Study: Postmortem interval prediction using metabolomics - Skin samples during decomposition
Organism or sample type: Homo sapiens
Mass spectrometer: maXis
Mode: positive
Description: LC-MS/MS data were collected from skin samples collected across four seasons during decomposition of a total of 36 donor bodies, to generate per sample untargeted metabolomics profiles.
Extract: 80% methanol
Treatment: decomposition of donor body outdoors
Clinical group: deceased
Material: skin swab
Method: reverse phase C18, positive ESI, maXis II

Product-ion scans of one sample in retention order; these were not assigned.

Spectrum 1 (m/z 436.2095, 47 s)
MZ | RA %
103.0577 | 3
105.0714 | 41
106.0741 | 6
121.9870 | 3
122.0072 | 5
122.0982 | 100
123.0891 | 4
141.0495 | 3
188.1243 | 4
195.0540 | 3
204.0873 | 2
226.9131 | 2
233.0678 | 2
264.1400 | 4
291.2061 | 3
316.9939 | 3
337.1075 | 21
338.0984 | 6

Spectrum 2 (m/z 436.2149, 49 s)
MZ | RA %
105.0714 | 43
106.0659 | 2
106.0789 | 3
121.8761 | 2
122.0968 | 100
123.0756 | 3
123.0986 | 4
160.9776 | 2
215.0296 | 2
228.0733 | 3
233.0851 | 2
293.0636 | 2
327.1140 | 3
334.2880 | 3
337.1012 | 11
338.0717 | 2
411.1502 | 3
417.1196 | 2

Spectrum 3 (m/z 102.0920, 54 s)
MZ | RA %
84.9585 | 8
102.0928 | 100

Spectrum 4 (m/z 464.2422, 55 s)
MZ | RA %
103.0384 | 11
105.0576 | 44
105.0694 | 50
106.0756 | 17
122.0949 | 100
123.1034 | 21
130.1252 | 10
146.1186 | 9
201.1008 | 11
225.1104 | 16
244.0132 | 9
257.1203 | 10
263.0274 | 12
273.1276 | 9
283.1732 | 12
319.0936 | 8
337.1053 | 12
462.2125 | 11

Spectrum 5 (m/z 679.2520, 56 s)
MZ | RA %
157.0797 | 2
163.0601 | 1
284.2417 | 2
319.1512 | 2
337.0213 | 2
337.1023 | 46
338.1033 | 8
339.0759 | 2
339.1111 | 2
364.9236 | 1
365.0478 | 6
365.1351 | 100
366.1349 | 16
367.1392 | 3
397.0974 | 1
400.0558 | 2
434.8123 | 2
587.5378 | 2

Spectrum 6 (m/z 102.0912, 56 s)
MZ | RA %
102.0907 | 100
102.4205 | 2

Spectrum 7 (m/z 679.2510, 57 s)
MZ | RA %
149.0307 | 2
231.1209 | 2
243.0958 | 1
336.9980 | 1
337.1070 | 60
338.0345 | 2
338.1116 | 17
339.1104 | 5
365.0010 | 2
365.1341 | 100
366.0941 | 3
366.1405 | 22
367.1208 | 2
367.1665 | 2
369.0042 | 1
402.9979 | 2
414.0406 | 1
576.2607 | 1

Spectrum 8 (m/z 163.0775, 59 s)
MZ | RA %
102.0903 | 100
105.0296 | 61
144.1394 | 70

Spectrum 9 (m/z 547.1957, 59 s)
MZ | RA %
160.9443 | 2
188.0643 | 2
191.0653 | 2
205.0882 | 3
233.0781 | 12
271.0188 | 2
318.8674 | 2
336.0941 | 2
337.0290 | 4
337.1045 | 100
337.6600 | 2
338.0973 | 14
339.1137 | 7
365.1210 | 3
405.3076 | 2
412.9940 | 2
489.1560 | 1
527.0182 | 1

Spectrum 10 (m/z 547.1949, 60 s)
MZ | RA %
205.0966 | 2
233.0427 | 2
233.0773 | 15
234.0758 | 3
236.0702 | 2
247.0622 | 2
335.1688 | 1
337.0269 | 2
337.1041 | 100
337.9629 | 2
338.0518 | 1
338.1068 | 16
339.1034 | 3
353.0726 | 1
356.1765 | 1
365.1317 | 1
389.1706 | 1
428.0237 | 1

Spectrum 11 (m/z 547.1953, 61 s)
MZ | RA %
205.0968 | 2
231.0501 | 2
233.0239 | 1
233.0493 | 2
233.0772 | 13
258.0784 | 1
324.8410 | 1
337.1062 | 100
338.1077 | 22
338.1853 | 2
339.0057 | 1
339.0951 | 2
346.0576 | 1
365.1377 | 2
366.1507 | 1
391.9832 | 2
413.2476 | 1
457.3083 | 1

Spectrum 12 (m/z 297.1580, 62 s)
MZ | RA %
95.0838 | 40
96.0844 | 60
111.0829 | 57
155.1423 | 53
156.0620 | 56
161.9926 | 57
163.0787 | 47
183.1408 | 63
197.0901 | 78
215.0231 | 40
224.0589 | 100
257.2542 | 62
258.2591 | 40
275.1654 | 75
280.1220 | 54
281.1501 | 39
281.2474 | 55
295.2193 | 70

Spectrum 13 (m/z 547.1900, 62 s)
MZ | RA %
115.0799 | 2
185.0527 | 2
188.0703 | 4
205.1030 | 3
214.1390 | 2
229.7635 | 2
231.1671 | 3
233.0810 | 22
234.0854 | 6
331.0664 | 2
332.1978 | 2
337.1052 | 100
337.2926 | 2
338.1094 | 30
339.0896 | 3
414.0449 | 2
503.2468 | 2
544.1492 | 2

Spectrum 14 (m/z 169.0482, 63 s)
MZ | RA %
126.0238 | 19
127.0722 | 21
152.0644 | 21
169.0473 | 100

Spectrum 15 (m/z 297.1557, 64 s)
MZ | RA %
89.0396 | 12
97.0853 | 12
142.0922 | 9
142.1232 | 8
156.0701 | 12
167.1482 | 12
209.1321 | 8
215.0254 | 11
224.0664 | 8
234.0319 | 11
237.2220 | 15
240.2527 | 8
253.1311 | 8
257.2510 | 19
261.2259 | 10
279.1352 | 14
285.0438 | 9
297.1561 | 100

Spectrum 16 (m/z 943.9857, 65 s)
MZ | RA %
190.0496 | 10
338.0919 | 7
370.9178 | 9
408.9773 | 8
457.1289 | 7
480.4501 | 9
535.9368 | 7
542.9664 | 7
565.9618 | 4
621.0655 | 8
628.0701 | 4
683.0106 | 7
712.9733 | 8
718.1176 | 12
734.9422 | 8
942.3804 | 3
943.9780 | 100

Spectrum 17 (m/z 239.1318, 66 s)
MZ | RA %
105.0359 | 9
106.0587 | 5
111.1248 | 23
125.0933 | 15
163.0779 | 100
164.0679 | 4
166.0074 | 20
179.0754 | 15
208.0195 | 15
215.0058 | 17
229.0834 | 13
239.1302 | 26

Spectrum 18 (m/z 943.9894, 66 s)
MZ | RA %
324.0891 | 7
339.1234 | 6
378.9229 | 6
390.9551 | 6
433.9643 | 11
470.9419 | 7
480.9583 | 8
484.9016 | 6
540.9479 | 5
583.0251 | 8
604.9177 | 6
660.0429 | 7
663.1133 | 6
726.2117 | 6
765.8790 | 5
783.8117 | 6
787.1859 | 5
943.9861 | 100

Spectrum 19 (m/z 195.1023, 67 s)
MZ | RA %
99.0715 | 21
118.0456 | 18
153.0517 | 24
155.0254 | 14
190.9428 | 19
195.0986 | 100

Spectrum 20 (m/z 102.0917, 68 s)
MZ | RA %
83.8710 | 5
84.0867 | 12
102.0937 | 100

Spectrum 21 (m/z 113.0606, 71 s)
MZ | RA %
112.0871 | 19
113.0532 | 100
113.0993 | 27

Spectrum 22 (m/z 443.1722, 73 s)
MZ | RA %
132.0931 | 12
149.0646 | 10
194.0633 | 9
221.9764 | 13
223.0823 | 10
233.0483 | 13
233.0811 | 100
234.0872 | 10
280.9674 | 13
283.1535 | 9
311.0367 | 11
315.1108 | 18
321.1233 | 14
357.0368 | 12
399.0894 | 9
415.1083 | 12
425.1052 | 8
441.1285 | 11

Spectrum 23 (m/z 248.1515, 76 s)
MZ | RA %
110.1463 | 4
170.1210 | 20
206.9328 | 10
207.0780 | 8
212.1153 | 22
215.0223 | 8
230.1445 | 16
248.1492 | 100

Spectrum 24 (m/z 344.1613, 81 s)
MZ | RA %
105.0312 | 24
106.0365 | 4
163.0269 | 7
163.0759 | 100
164.0441 | 3
164.0750 | 13
169.0722 | 2
183.0584 | 7
183.0973 | 57
184.0697 | 4
184.0959 | 3
201.0960 | 3
268.1597 | 3
273.0663 | 3
296.9219 | 2
315.0021 | 4
325.1390 | 3
327.1133 | 2

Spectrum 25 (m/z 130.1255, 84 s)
MZ | RA %
89.0762 | 3
95.0776 | 11
96.0916 | 20
113.0742 | 20
130.1232 | 100

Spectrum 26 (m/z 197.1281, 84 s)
MZ | RA %
100.0649 | 14
105.0210 | 14
106.0286 | 12
172.9836 | 15
179.1044 | 23
180.1208 | 11
197.1260 | 100

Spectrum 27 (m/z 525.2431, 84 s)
MZ | RA %
139.0743 | 8
178.9916 | 8
213.0478 | 6
247.0112 | 6
247.0926 | 6
279.0406 | 7
283.0041 | 6
291.0537 | 6
313.0574 | 6
337.0985 | 12
338.0349 | 5
338.0871 | 5
363.1077 | 7
365.0223 | 9
365.1317 | 100
366.1346 | 23
367.1269 | 10
382.0242 | 6

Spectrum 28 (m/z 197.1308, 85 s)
MZ | RA %
85.0341 | 12
105.0239 | 13
105.0732 | 8
109.0623 | 14
169.9881 | 7
179.1187 | 9
180.0518 | 11
180.1042 | 7
180.1707 | 7
183.9993 | 7
197.1302 | 100

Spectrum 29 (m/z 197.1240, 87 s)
MZ | RA %
96.9965 | 9
105.0358 | 23
123.0534 | 10
163.1460 | 11
179.1184 | 26
180.0577 | 2
180.1190 | 14
197.1275 | 100

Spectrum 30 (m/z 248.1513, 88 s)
MZ | RA %
128.0916 | 21
170.1127 | 100
174.1165 | 14
180.0628 | 25
194.9726 | 30
212.1276 | 13
215.0228 | 30
221.0249 | 27
230.1222 | 14
230.1602 | 16
248.1527 | 63

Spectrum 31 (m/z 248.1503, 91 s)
MZ | RA %
90.9709 | 42
143.1144 | 35
170.1016 | 85
170.1265 | 100
172.1223 | 46
176.1145 | 45
178.9956 | 39
183.1026 | 54
187.1015 | 50
188.0201 | 26
207.0708 | 52
212.1272 | 31
221.0838 | 30
230.1018 | 49
242.9535 | 25

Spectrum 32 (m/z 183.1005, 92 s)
MZ | RA %
91.0537 | 7
141.9479 | 13
148.9794 | 7
156.0807 | 8
159.9310 | 15
159.9539 | 8
159.9780 | 10
165.0239 | 13
165.0923 | 9
183.0986 | 100

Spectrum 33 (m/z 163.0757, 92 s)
MZ | RA %
105.0326 | 22
163.0780 | 100

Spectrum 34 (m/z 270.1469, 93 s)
MZ | RA %
119.0871 | 32
163.1222 | 22
172.0541 | 25
180.1419 | 28
195.1651 | 17
217.1702 | 20
229.0089 | 17
234.0698 | 26
239.1328 | 20
251.1673 | 31
251.2007 | 24
252.1316 | 26
270.1508 | 100

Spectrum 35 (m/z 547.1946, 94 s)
MZ | RA %
115.9545 | 2
197.1146 | 3
231.1642 | 3
233.0137 | 2
233.0741 | 11
235.1099 | 2
301.0584 | 3
336.1759 | 2
336.9943 | 2
337.1043 | 100
338.1089 | 24
339.1133 | 3
348.9987 | 2
359.2469 | 2
365.1407 | 3
416.1716 | 2
427.1124 | 2
427.1835 | 2

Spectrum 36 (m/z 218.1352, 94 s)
MZ | RA %
109.0978 | 11
110.0586 | 7
141.0916 | 35
142.1263 | 33
151.0717 | 32
154.1257 | 42
156.0689 | 18
158.1488 | 22
160.9981 | 33
163.0844 | 39
172.1280 | 100
178.9861 | 26
182.0946 | 41
197.0620 | 47
200.1296 | 59
202.1408 | 34

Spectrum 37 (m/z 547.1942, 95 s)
MZ | RA %
113.9587 | 1
229.1578 | 2
231.1692 | 3
232.1530 | 2
233.0300 | 4
233.0744 | 14
234.0652 | 2
235.0753 | 2
284.0208 | 2
321.8321 | 3
332.2681 | 2
337.0036 | 4
337.0166 | 5
337.1062 | 100
338.1081 | 22
339.1208 | 5
369.1151 | 1
439.0946 | 2

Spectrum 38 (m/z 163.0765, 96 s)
MZ | RA %
100.0872 | 10
100.1129 | 13
105.0259 | 15
109.0820 | 6
131.0105 | 9
163.0789 | 100

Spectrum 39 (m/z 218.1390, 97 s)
MZ | RA %
104.0316 | 30
105.0394 | 52
140.0850 | 29
140.1081 | 52
141.0840 | 34
143.0230 | 49
154.1167 | 71
156.1687 | 14
160.9921 | 71
172.1279 | 100
173.1279 | 28
175.1035 | 27
178.1703 | 9
181.0942 | 30
183.1231 | 48
197.2268 | 45
201.1163 | 37
201.1428 | 29

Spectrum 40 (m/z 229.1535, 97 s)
MZ | RA %
105.0343 | 21
116.0725 | 71
117.0779 | 37
123.0802 | 23
142.0856 | 5
149.0592 | 41
194.1201 | 5
211.1012 | 55
229.1519 | 100

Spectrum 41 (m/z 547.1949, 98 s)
MZ | RA %
115.9518 | 3
204.1583 | 4
229.9159 | 2
231.1743 | 4
233.0623 | 9
233.0860 | 13
255.1415 | 2
299.9243 | 2
304.0224 | 2
337.0144 | 3
337.1050 | 100
338.1091 | 15
340.0743 | 2
365.1416 | 2
379.0835 | 2
387.2135 | 2
389.0732 | 2
407.0576 | 2

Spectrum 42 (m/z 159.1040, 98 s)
MZ | RA %
100.1073 | 24
137.9403 | 4
141.0955 | 100
141.1215 | 6
142.0903 | 44

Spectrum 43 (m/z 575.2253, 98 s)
MZ | RA %
233.0788 | 12
251.0432 | 7
261.1116 | 62
262.1116 | 11
263.0982 | 5
292.0912 | 5
313.0393 | 7
337.0027 | 7
337.1081 | 94
338.1081 | 29
365.0574 | 7
365.1309 | 100
366.1431 | 25
367.1460 | 9
368.1471 | 6
429.0858 | 6
434.0289 | 5
514.0933 | 5

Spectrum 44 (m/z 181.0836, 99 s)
MZ | RA %
115.0051 | 4
122.0309 | 6
141.9687 | 6
157.9751 | 3
159.9029 | 4
159.9191 | 3
159.9715 | 8
163.0948 | 4
177.9787 | 4
181.0836 | 100

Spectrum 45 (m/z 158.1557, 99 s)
MZ | RA %
93.0670 | 11
97.0672 | 18
102.0862 | 14
115.1114 | 13
140.0791 | 17
141.0884 | 21
158.1561 | 100

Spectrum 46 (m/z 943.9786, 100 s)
MZ | RA %
109.9728 | 53
233.0772 | 86
264.0194 | 100
320.9281 | 62
337.0694 | 85
360.0047 | 51
365.1525 | 88
375.9895 | 77
395.0018 | 79
399.1015 | 91
424.4722 | 98
430.0467 | 88
554.1800 | 55
637.0126 | 80
700.1480 | 73
704.2758 | 65
716.0702 | 73
903.0170 | 58

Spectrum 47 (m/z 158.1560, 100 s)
MZ | RA %
113.0981 | 9
117.0983 | 10
128.9559 | 10
141.0447 | 2
141.0951 | 20
142.0813 | 9
158.1550 | 100

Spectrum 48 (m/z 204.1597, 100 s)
MZ | RA %
105.0247 | 18
128.0660 | 16
129.0433 | 10
158.0814 | 11
158.1255 | 14
158.1529 | 40
158.1720 | 17
159.1626 | 15
162.1039 | 15
168.1056 | 13
169.0817 | 6
178.0253 | 12
186.1442 | 79
204.1622 | 100

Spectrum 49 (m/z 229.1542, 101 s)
MZ | RA %
86.1015 | 94
97.0304 | 63
105.0334 | 33
116.0741 | 100
116.1003 | 31
117.0773 | 45
147.0945 | 12
149.0558 | 40
153.1184 | 44
158.1160 | 34
165.0884 | 46
169.0500 | 37
174.9686 | 25
185.1593 | 39
201.0396 | 33
203.0623 | 34
211.0936 | 53

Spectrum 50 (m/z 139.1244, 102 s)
MZ | RA %
139.1219 | 100

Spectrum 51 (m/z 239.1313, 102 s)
MZ | RA %
115.0806 | 25
117.0841 | 29
131.0693 | 35
148.1802 | 11
163.0701 | 100
173.0862 | 32
186.0494 | 34
193.1205 | 35
196.9442 | 9
203.0589 | 15
205.0120 | 25
205.1202 | 38
220.0970 | 23
223.1689 | 19

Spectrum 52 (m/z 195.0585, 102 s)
MZ | RA %
194.0069 | 15
194.0669 | 9
194.1076 | 25
195.0358 | 9
195.0680 | 68
195.1003 | 100

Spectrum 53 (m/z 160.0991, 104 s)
MZ | RA %
142.0735 | 23
160.0974 | 100

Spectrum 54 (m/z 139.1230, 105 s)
MZ | RA %
97.0672 | 11
103.0480 | 5
139.1244 | 100

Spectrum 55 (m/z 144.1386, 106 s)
MZ | RA %
98.9349 | 16
100.1168 | 18
107.0846 | 16
122.0167 | 18
126.1341 | 23
140.0336 | 20
144.1351 | 100

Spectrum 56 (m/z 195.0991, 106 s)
MZ | RA %
105.0280 | 16
133.0687 | 17
153.0482 | 17
170.9752 | 12
178.1266 | 21
195.0967 | 100

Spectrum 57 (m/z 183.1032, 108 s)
MZ | RA %
95.0582 | 8
97.0639 | 12
97.9685 | 11
99.0455 | 10
133.0270 | 10
139.0705 | 9
159.9718 | 11
165.0490 | 11
165.0697 | 9
165.0884 | 6
166.0513 | 42
166.1310 | 9
167.0924 | 15
177.9684 | 9
177.9912 | 13
183.1071 | 100

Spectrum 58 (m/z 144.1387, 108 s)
MZ | RA %
89.0644 | 14
100.1140 | 11
123.0462 | 21
125.0795 | 20
125.1004 | 12
126.0923 | 11
126.1281 | 12
144.1407 | 100

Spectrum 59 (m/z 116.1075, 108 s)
MZ | RA %
115.0782 | 47
116.0434 | 4
116.0768 | 39
116.1060 | 100

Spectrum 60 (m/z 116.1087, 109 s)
MZ | RA %
115.0824 | 16
115.1315 | 14
116.0453 | 10
116.1082 | 100

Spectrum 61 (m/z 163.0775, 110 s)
MZ | RA %
100.0770 | 8
105.0292 | 6
107.0493 | 7
118.0664 | 9
128.1205 | 7
163.0771 | 100

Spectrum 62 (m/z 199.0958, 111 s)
MZ | RA %
95.0492 | 18
155.9745 | 11
156.1291 | 15
165.0947 | 10
181.0435 | 10
181.0724 | 13
183.0964 | 4
199.0941 | 100

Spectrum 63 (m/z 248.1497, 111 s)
MZ | RA %
83.0750 | 19
97.0648 | 15
105.0312 | 13
166.1220 | 13
169.1009 | 18
169.1167 | 13
171.1096 | 10
184.1299 | 19
188.0716 | 18
188.0900 | 12
188.1628 | 13
189.1715 | 13
206.0240 | 11
213.0378 | 11
213.0998 | 13
215.0286 | 17
230.1301 | 20
248.1505 | 100

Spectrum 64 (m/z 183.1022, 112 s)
MZ | RA %
97.9483 | 9
109.0690 | 8
125.0535 | 7
137.0531 | 8
137.1010 | 9
141.9447 | 8
145.0147 | 8
147.0780 | 8
149.0489 | 8
149.1887 | 3
159.9718 | 21
165.0395 | 14
165.0608 | 25
165.0932 | 33
183.0989 | 100

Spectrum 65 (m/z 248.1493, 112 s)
MZ | RA %
158.1197 | 12
166.0927 | 13
172.1308 | 10
184.1282 | 11
185.1328 | 8
187.0027 | 19
188.0790 | 9
190.0380 | 8
194.1229 | 12
197.0139 | 18
201.0076 | 10
212.1246 | 13
212.1431 | 13
213.1398 | 10
230.1318 | 15
231.1039 | 21
231.1308 | 10
248.1485 | 100

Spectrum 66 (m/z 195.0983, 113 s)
MZ | RA %
105.0248 | 22
105.0709 | 26
125.0931 | 29
159.1066 | 21
165.0509 | 18
167.1120 | 21
179.1152 | 22
195.1019 | 100

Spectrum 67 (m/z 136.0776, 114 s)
MZ | RA %
91.0540 | 32
91.2028 | 3
92.0594 | 15
101.7759 | 15
136.0757 | 100

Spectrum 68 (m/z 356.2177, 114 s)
MZ | RA %
163.0795 | 42
179.9782 | 33
188.1049 | 38
200.0869 | 66
209.0862 | 52
235.0911 | 42
238.1398 | 37
243.0544 | 35
243.1027 | 41
273.1108 | 38
285.0794 | 37
296.1923 | 100
299.0398 | 35
339.1879 | 37
354.1365 | 41
354.1604 | 34
354.2084 | 57
354.2419 | 41

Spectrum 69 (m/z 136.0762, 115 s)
MZ | RA %
91.0555 | 42
109.0675 | 10
109.1062 | 11
118.0625 | 13
136.0789 | 100

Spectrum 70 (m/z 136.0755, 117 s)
MZ | RA %
79.0196 | 16
91.0530 | 52
92.0522 | 16
95.0534 | 11
136.0776 | 100

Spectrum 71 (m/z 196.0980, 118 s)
MZ | RA %
105.0345 | 67
113.0980 | 100
136.0785 | 44
151.1226 | 75
160.9807 | 26
172.9417 | 65
179.0552 | 65
179.0768 | 40

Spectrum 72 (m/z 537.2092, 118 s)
MZ | RA %
150.0334 | 5
190.1477 | 7
191.1470 | 5
196.0945 | 5
217.0489 | 4
220.1662 | 5
221.1510 | 4
223.0439 | 5
223.1027 | 9
275.0780 | 4
325.1933 | 5
337.1050 | 100
338.1106 | 30
350.1828 | 5
365.0897 | 5
365.1261 | 17
366.1425 | 5
404.0266 | 4

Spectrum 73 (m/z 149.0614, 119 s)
MZ | RA %
105.0374 | 10
108.0922 | 2
126.0936 | 4
126.1088 | 2
149.0612 | 100

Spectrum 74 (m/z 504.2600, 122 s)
MZ | RA %
126.1242 | 2
130.1283 | 3
137.0940 | 1
162.1525 | 2
172.1348 | 18
187.1746 | 5
188.1324 | 2
188.1714 | 1
190.0756 | 2
190.1447 | 100
191.1462 | 15
192.1152 | 2
192.1497 | 4
203.0570 | 2
211.1414 | 1
230.1336 | 1
283.0938 | 1
337.0973 | 2
